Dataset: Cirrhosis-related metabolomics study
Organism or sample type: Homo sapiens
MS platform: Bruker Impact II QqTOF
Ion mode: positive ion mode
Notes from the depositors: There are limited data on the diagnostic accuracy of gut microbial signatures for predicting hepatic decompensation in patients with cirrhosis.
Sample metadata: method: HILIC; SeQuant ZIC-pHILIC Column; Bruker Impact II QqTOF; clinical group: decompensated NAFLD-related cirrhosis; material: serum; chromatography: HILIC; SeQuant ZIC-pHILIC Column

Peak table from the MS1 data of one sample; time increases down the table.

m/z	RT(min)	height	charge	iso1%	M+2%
269.2472	29.70	9.6e2	-	-	-
286.2370	29.70	5.7e2	-	-	-
411.2521	29.70	3.8e2	-	-	-
269.2102	29.71	5.1e2	-	-	-
79.0752	29.72	8.0e2	-	-	-
325.3112	29.74	7.9e2	-	-	-
195.1223	29.77	7.9e2	-	-	-
758.5708	29.77	9.9e2	-	-	-
403.0929	29.77	5.5e2	-	-	-
147.1142	29.77	5.1e2	-	-	-
136.0621	29.78	5.2e2	-	-	-
428.2793	29.78	5.1e2	-	-	-
103.1121	29.80	9.8e2	-	-	-
283.2270	29.80	5.5e2	-	-	-
432.2356	29.81	1.0e3	-	-	-
91.0545	29.81	5.8e2	-	-	-
420.3319	29.84	4.1e2	-	-	-
211.1684	29.87	5.1e2	-	-	-
250.1777	29.88	6.7e2	-	-	-
522.9508	29.88	9.8e2	-	-	-
496.3408	29.88	8.8e2	-	-	-
205.0851	29.89	7.4e2	-	-	-
393.2415	29.89	3.8e2	-	-	-
200.1639	29.90	5.9e2	-	-	-
107.9668	29.91	6.0e2	-	-	-
91.0536	29.91	5.0e2	-	-	-
311.2942	29.93	1.1e3	-	-	-
72.0806	29.93	5.8e2	-	-	-
329.2106	29.93	5.5e2	-	-	-
325.3072	29.94	6.0e2	-	-	-
199.1692	29.94	4.4e2	-	-	-
297.2426	29.97	8.3e2	-	-	-
171.1006	29.97	5.7e2	-	-	-
250.1786	29.98	5.5e2	-	-	-
136.0615	30.01	6.5e2	-	-	-
211.1684	30.02	5.6e2	-	-	-
393.2401	30.02	4.2e2	-	-	-
135.1021	30.05	7.8e2	-	-	-
117.1021	30.05	6.8e2	-	-	-
241.1789	30.11	4.3e2	-	-	-
325.3104	30.12	6.0e2	-	-	-
195.1236	30.13	5.8e2	-	-	-
283.2629	30.14	9.6e2	-	-	-
416.2165	30.15	6.0e2	-	-	-
520.3410	30.15	5.3e2	-	-	-
403.0930	30.17	6.8e2	-	-	-
144.1024	30.17	5.2e2	-	-	-
391.2842	30.18	5.2e2	-	-	-
681.4848	30.19	1.3e3	-	-	-
496.3408	30.19	8.8e2	-	-	-
213.1856	30.19	5.1e2	-	-	-
147.1127	30.20	7.3e2	-	-	-
420.3314	30.22	6.7e2	-	-	-
136.0611	30.22	5.9e2	-	-	-
199.1684	30.22	5.4e2	-	-	-
255.1943	30.24	6.1e2	-	-	-
109.1014	30.24	5.5e2	-	-	-
255.2303	30.24	7.9e2	-	-	-
102.1280	30.24	5.3e2	-	-	-
128.0809	30.26	5.5e2	-	-	-
664.4612	30.26	4.0e2	-	-	-
115.0703	30.26	6.3e2	-	-	-
163.1319	30.26	5.1e2	-	-	-
520.3365	30.26	3.6e2	-	-	-
130.0862	30.27	6.4e2	-	-	-
325.3110	30.29	6.7e2	-	-	-
311.1993	30.29	6.4e2	-	-	-
329.2117	30.29	4.7e2	-	-	-
344.2257	30.30	4.4e2	-	-	-
155.1053	30.32	5.4e2	-	-	-
145.1336	30.33	7.2e2	-	-	-
172.1336	30.33	5.0e2	-	-	-
244.1901	30.35	5.5e2	-	-	-
345.2064	30.35	5.2e2	-	-	-
628.3765	30.37	6.0e2	-	-	-
147.1130	30.38	6.7e2	-	-	-
416.2130	30.40	7.0e2	-	-	-
388.2538	30.41	5.1e2	-	-	-
403.0941	30.43	8.6e2	-	-	-
211.1677	30.43	7.2e2	-	-	-
205.0860	30.43	6.8e2	-	-	-
315.2292	30.45	6.2e2	-	-	-
339.3273	30.45	4.9e2	-	-	-
144.9815	30.45	4.5e2	-	-	-
329.2107	30.47	6.1e2	-	-	-
241.2157	30.48	5.0e2	-	-	-
146.0816	30.48	4.2e2	-	-	-
420.3324	30.49	5.1e2	-	-	-
128.0711	30.49	4.8e2	-	-	-
89.0600	30.53	4.6e2	-	-	-
172.1318	30.53	3.6e2	-	-	-
102.1273	30.54	6.1e2	-	-	-
210.0869	30.54	5.8e2	-	-	-
520.3381	30.55	3.9e2	-	-	-
251.9878	30.58	5.0e2	-	-	-
241.0029	30.60	1.6e3	-	-	-
144.1015	30.60	7.5e2	-	-	-
664.4535	30.62	4.1e2	-	-	-
343.1548	30.62	3.7e2	-	-	-
758.5744	30.65	5.9e2	-	-	-
297.2453	30.65	5.1e2	-	-	-
163.1324	30.66	6.9e2	-	-	-
124.0865	30.66	6.8e2	-	-	-
311.2021	30.66	6.0e2	-	-	-
433.2404	30.67	7.6e2	-	-	-
760.5852	30.67	4.4e2	-	-	-
115.0728	30.67	4.3e2	-	-	-
229.1982	30.68	1.0e3	-	-	-
388.2542	30.68	4.4e2	-	-	-
117.1022	30.70	7.4e2	-	-	-
723.9364	30.70	6.9e2	-	-	-
344.2276	30.70	6.8e2	-	-	-
172.1339	30.70	4.0e2	-	-	-
191.1638	30.71	1.9e3	-	-	-
696.9267	30.71	9.3e2	-	-	-
368.0664	30.71	6.0e2	-	-	-
109.0762	30.71	5.3e2	-	-	-
128.0821	30.71	5.1e2	-	-	-
496.3407	30.75	7.1e2	-	-	-
147.1132	30.76	6.6e2	-	-	-
723.9444	30.77	6.9e2	-	-	-
136.0611	30.77	6.3e2	-	-	-
115.0696	30.77	5.4e2	-	-	-
282.1006	30.77	9.3e2	-	-	-
297.2415	30.77	4.8e2	-	-	-
115.1119	30.82	1.2e3	-	-	-
210.0866	30.82	6.6e2	-	-	-
155.1061	30.82	6.0e2	-	-	-
255.1956	30.83	4.5e2	-	-	-
364.0462	30.83	4.3e2	-	-	-
130.0863	30.85	7.4e2	-	-	-
91.0543	30.85	6.4e2	-	-	-
269.2105	30.85	6.3e2	-	-	-
664.4578	30.85	4.6e2	-	-	-
758.5696	30.86	7.1e2	-	-	-
339.3455	30.86	5.5e2	-	-	-
359.3173	30.87	7.6e2	-	-	-
205.0857	30.87	6.9e2	-	-	-
682.4931	30.87	6.0e2	-	-	-
211.1690	30.89	6.7e2	-	-	-
419.3183	30.89	4.1e2	-	-	-
73.0649	30.90	4.8e2	-	-	-
403.0929	30.91	1.5e3	-	-	-
200.1644	30.91	4.5e2	-	-	-
420.3315	30.91	6.0e2	-	-	-
347.1950	30.91	5.8e2	-	-	-
476.3061	30.92	5.2e2	-	-	-
315.2320	30.93	9.1e2	-	-	-
388.2551	30.93	5.5e2	-	-	-
154.0611	30.93	4.1e2	-	-	-
109.0760	30.94	6.7e2	-	-	-
297.2423	30.94	5.8e2	-	-	-
561.3118	30.94	4.9e2	-	-	-
89.0600	30.97	5.8e2	-	-	-
255.2319	30.97	5.7e2	-	-	-
251.9871	31.00	6.8e2	-	-	-
345.2061	31.00	5.8e2	-	-	-
113.0596	31.00	5.6e2	-	-	-
144.9823	31.00	4.4e2	-	-	-
205.0845	31.02	7.5e2	-	-	-
117.1023	31.04	1.3e3	-	-	-
340.0360	31.04	6.4e2	-	-	-
147.1130	31.04	5.9e2	-	-	-
433.2398	31.08	7.5e2	-	-	-
368.0674	31.13	5.1e2	-	-	-
723.9388	31.15	6.9e2	-	-	-
73.0649	31.15	5.6e2	-	-	-
227.1995	31.15	4.4e2	-	-	-
126.0549	31.15	4.2e2	-	-	-
159.0653	31.15	4.1e2	-	-	-
144.1020	31.15	8.2e2	-	-	-
172.1332	31.15	4.7e2	-	-	-
119.0879	31.19	6.3e2	-	-	-
344.2257	31.19	5.8e2	-	-	-
141.1131	31.20	8.2e2	-	-	-
136.0619	31.20	6.8e2	-	-	-
251.1853	31.20	5.7e2	-	-	-
199.1684	31.20	4.3e2	-	-	-
664.4569	31.20	5.1e2	-	-	-
115.0874	31.20	3.9e2	-	-	-
339.3431	31.21	6.7e2	-	-	-
432.2793	31.21	5.3e2	-	-	-
314.1468	31.21	3.8e2	-	-	-
210.0859	31.22	6.6e2	-	-	-
102.1277	31.22	4.9e2	-	-	-
113.0598	31.22	4.8e2	-	-	-
185.1534	31.25	5.6e2	-	-	-
420.3292	31.26	6.2e2	-	-	-
89.0600	31.26	6.0e2	-	-	-
152.0816	31.27	4.7e2	-	-	-
255.2314	31.28	6.2e2	-	-	-
130.0648	31.31	5.4e2	-	-	-
382.0826	31.31	4.8e2	-	-	-
681.4845	31.33	1.4e3	-	-	-
146.0811	31.33	6.8e2	-	-	-
124.0869	31.33	6.4e2	-	-	-
345.2069	31.33	7.6e2	-	-	-
344.2308	31.33	4.7e2	-	-	-
325.3089	31.37	5.8e2	-	-	-
205.0861	31.39	8.7e2	-	-	-
171.1015	31.42	5.2e2	-	-	-
126.0548	31.42	4.5e2	-	-	-
311.2941	31.44	9.5e2	-	-	-
200.1657	31.44	5.1e2	-	-	-
420.3350	31.44	4.7e2	-	-	-
144.9815	31.45	5.0e2	-	-	-
89.0597	31.46	4.3e2	-	-	-
102.1279	31.46	5.2e2	-	-	-
119.0865	31.46	4.6e2	-	-	-
153.0648	31.46	3.6e2	-	-	-
128.0817	31.47	6.7e2	-	-	-
244.1900	31.47	5.2e2	-	-	-
344.2276	31.50	5.5e2	-	-	-
432.2801	31.50	4.8e2	-	-	-
251.9893	31.54	7.9e2	-	-	-
115.0710	31.54	7.4e2	-	-	-
137.0709	31.54	5.5e2	-	-	-
653.0775	31.54	4.9e2	-	-	-
297.2425	31.56	6.5e2	-	-	-
664.4647	31.56	6.7e2	-	-	-
152.0810	31.56	6.1e2	-	-	-
325.3097	31.56	4.9e2	-	-	-
419.3167	31.56	4.3e2	-	-	-
329.2110	31.58	7.8e2	-	-	-
73.0647	31.58	5.2e2	-	-	-
199.1690	31.58	4.1e2	-	-	-
141.0909	31.59	5.7e2	-	-	-
561.3127	31.61	6.0e2	-	-	-
128.0710	31.61	6.3e2	-	-	-
130.0863	31.61	6.3e2	-	-	-
364.0454	31.61	4.6e2	-	-	-
255.1935	31.61	4.1e2	-	-	-
155.1057	31.64	4.5e2	-	-	-
347.1961	31.64	7.1e2	-	-	-
145.1338	31.64	6.9e2	-	-	-
115.0868	31.65	5.3e2	-	-	-
368.0668	31.68	6.5e2	-	-	-
344.2269	31.68	6.6e2	-	-	-
244.1909	31.71	5.3e2	-	-	-
388.2537	31.72	7.7e2	-	-	-
628.3722	31.72	7.5e2	-	-	-
128.0819	31.73	6.8e2	-	-	-
113.0718	31.73	4.8e2	-	-	-
345.2078	31.73	4.6e2	-	-	-
432.2752	31.73	4.0e2	-	-	-
664.4530	31.74	6.5e2	-	-	-
251.1857	31.74	5.8e2	-	-	-
181.0725	31.76	4.5e2	-	-	-
89.0599	31.76	5.3e2	-	-	-
419.3165	31.76	4.2e2	-	-	-
141.1137	31.78	9.3e2	-	-	-
144.9833	31.78	4.4e2	-	-	-
251.9883	31.80	6.0e2	-	-	-
283.2629	31.81	9.2e2	-	-	-
124.0394	31.81	4.1e2	-	-	-
115.0875	31.82	6.1e2	-	-	-
269.2108	31.85	4.7e2	-	-	-
339.3469	31.86	5.3e2	-	-	-
239.1471	31.86	4.6e2	-	-	-
117.0913	31.86	4.4e2	-	-	-
102.1281	31.89	6.1e2	-	-	-
325.3100	31.89	5.6e2	-	-	-
348.3118	31.90	6.3e2	-	-	-
152.0815	31.90	5.6e2	-	-	-
311.2960	31.92	7.3e2	-	-	-
300.2029	31.93	3.9e2	-	-	-
229.1982	31.94	7.7e2	-	-	-
758.5702	31.94	6.7e2	-	-	-
146.0812	31.94	6.7e2	-	-	-
368.0667	31.96	4.2e2	-	-	-
297.2424	31.96	6.3e2	-	-	-
154.0613	31.97	7.7e2	-	-	-
91.0543	32.00	9.4e2	-	-	-
239.1480	32.00	7.6e2	-	-	-
126.0557	32.01	7.0e2	-	-	-
137.0703	32.01	5.1e2	-	-	-
628.3785	32.01	4.3e2	-	-	-
210.0873	32.04	6.9e2	-	-	-
432.2810	32.04	5.6e2	-	-	-
419.3161	32.04	4.9e2	-	-	-
205.0859	32.07	1.0e3	-	-	-
420.3319	32.07	7.9e2	-	-	-
388.2550	32.07	6.4e2	-	-	-
172.1335	32.07	5.3e2	-	-	-
113.0600	32.08	5.9e2	-	-	-
682.4844	32.08	4.8e2	-	-	-
561.3100	32.08	3.3e2	-	-	-
331.2838	32.10	1.3e3	-	-	-
433.2408	32.10	8.8e2	-	-	-
344.2261	32.10	7.4e2	-	-	-
171.1023	32.10	6.6e2	-	-	-
344.2307	32.10	6.3e2	-	-	-
159.0652	32.14	6.0e2	-	-	-
255.2312	32.14	5.7e2	-	-	-
348.3089	32.14	4.3e2	-	-	-
311.2938	32.14	7.3e2	-	-	-
227.1708	32.18	7.0e2	-	-	-
339.3433	32.18	6.0e2	-	-	-
73.0647	32.18	4.5e2	-	-	-
119.0862	32.18	6.4e2	-	-	-
211.1683	32.18	6.0e2	-	-	-
297.2425	32.19	6.6e2	-	-	-
199.1689	32.21	4.7e2	-	-	-
391.2826	32.21	4.5e2	-	-	-
229.1982	32.22	6.4e2	-	-	-
101.0595	32.22	4.7e2	-	-	-
144.9814	32.24	5.0e2	-	-	-
347.1973	32.25	6.9e2	-	-	-
561.3135	32.25	6.2e2	-	-	-
364.0472	32.25	5.9e2	-	-	-
251.1841	32.25	5.7e2	-	-	-
146.0805	32.26	6.4e2	-	-	-
171.1012	32.26	5.8e2	-	-	-
89.0706	32.26	5.5e2	-	-	-
102.1281	32.26	5.4e2	-	-	-
89.0598	32.26	5.3e2	-	-	-
255.2330	32.26	4.2e2	-	-	-
150.0913	32.27	1.5e3	-	-	-
145.1335	32.27	7.9e2	-	-	-
128.0708	32.27	7.1e2	-	-	-
345.2065	32.27	6.9e2	-	-	-
126.0551	32.27	5.5e2	-	-	-
155.1064	32.29	5.3e2	-	-	-
229.1990	32.29	5.2e2	-	-	-
210.0871	32.32	8.1e2	-	-	-
113.0602	32.34	7.6e2	-	-	-
296.1157	32.34	6.6e2	-	-	-
419.3170	32.35	6.4e2	-	-	-
73.0650	32.35	6.1e2	-	-	-
110.0599	32.35	5.7e2	-	-	-
664.4566	32.35	5.1e2	-	-	-
115.0709	32.36	7.3e2	-	-	-
348.3117	32.36	6.0e2	-	-	-
368.0667	32.36	5.6e2	-	-	-
325.3108	32.36	5.5e2	-	-	-
108.0811	32.41	5.4e2	-	-	-
347.1978	32.46	8.1e2	-	-	-
420.3321	32.46	6.9e2	-	-	-
364.0492	32.46	5.4e2	-	-	-
153.0657	32.46	5.1e2	-	-	-
147.1129	32.47	8.5e2	-	-	-
723.9475	32.47	5.5e2	-	-	-
117.0910	32.47	4.6e2	-	-	-
181.0731	32.49	4.8e2	-	-	-
199.1690	32.52	6.0e2	-	-	-
89.0601	32.52	5.1e2	-	-	-
244.1914	32.53	4.9e2	-	-	-
251.9877	32.55	7.7e2	-	-	-
269.2100	32.55	5.0e2	-	-	-
128.0821	32.57	6.5e2	-	-	-
115.0868	32.57	5.9e2	-	-	-
152.0817	32.57	4.4e2	-	-	-
368.0655	32.61	6.7e2	-	-	-
269.2474	32.64	6.4e2	-	-	-
155.1065	32.64	6.0e2	-	-	-
388.2549	32.64	5.1e2	-	-	-
115.0711	32.68	7.6e2	-	-	-
340.0352	32.68	6.7e2	-	-	-
561.3137	32.68	4.5e2	-	-	-
152.0815	32.70	6.1e2	-	-	-
101.0598	32.72	4.6e2	-	-	-
211.1691	32.72	7.3e2	-	-	-
146.0811	32.72	7.2e2	-	-	-
73.0646	32.74	5.9e2	-	-	-
239.1472	32.78	7.7e2	-	-	-
283.2631	32.78	7.6e2	-	-	-
172.1327	32.78	5.2e2	-	-	-
126.0553	32.79	7.3e2	-	-	-
420.3298	32.79	6.6e2	-	-	-
311.2955	32.79	6.3e2	-	-	-
758.5773	32.80	6.7e2	-	-	-
316.2360	32.80	4.6e2	-	-	-
382.0806	32.80	4.6e2	-	-	-
311.2008	32.83	1.2e3	-	-	-
297.2779	32.83	7.6e2	-	-	-
113.0599	32.83	6.8e2	-	-	-
137.0706	32.83	6.6e2	-	-	-
181.0724	32.83	5.5e2	-	-	-
171.1010	32.83	5.4e2	-	-	-
89.0600	32.83	4.9e2	-	-	-
376.3431	32.86	7.7e2	-	-	-
419.3145	32.86	6.8e2	-	-	-
296.1150	32.86	6.2e2	-	-	-
433.2424	32.87	8.9e2	-	-	-
416.2130	32.89	1.2e3	-	-	-
339.3455	32.89	7.9e2	-	-	-
269.2499	32.89	6.3e2	-	-	-
297.2420	32.89	5.9e2	-	-	-
159.0654	32.89	5.3e2	-	-	-
255.2318	32.91	7.6e2	-	-	-
213.1843	32.91	4.6e2	-	-	-
227.1746	32.94	4.7e2	-	-	-
115.0869	32.96	6.6e2	-	-	-
168.0724	32.97	7.4e2	-	-	-
141.0906	32.97	4.6e2	-	-	-
348.3071	33.02	5.5e2	-	-	-
360.3185	33.02	4.3e2	-	-	-
73.0647	33.06	5.3e2	-	-	-
682.4843	33.06	5.1e2	-	-	-
344.2272	33.09	7.6e2	-	-	-
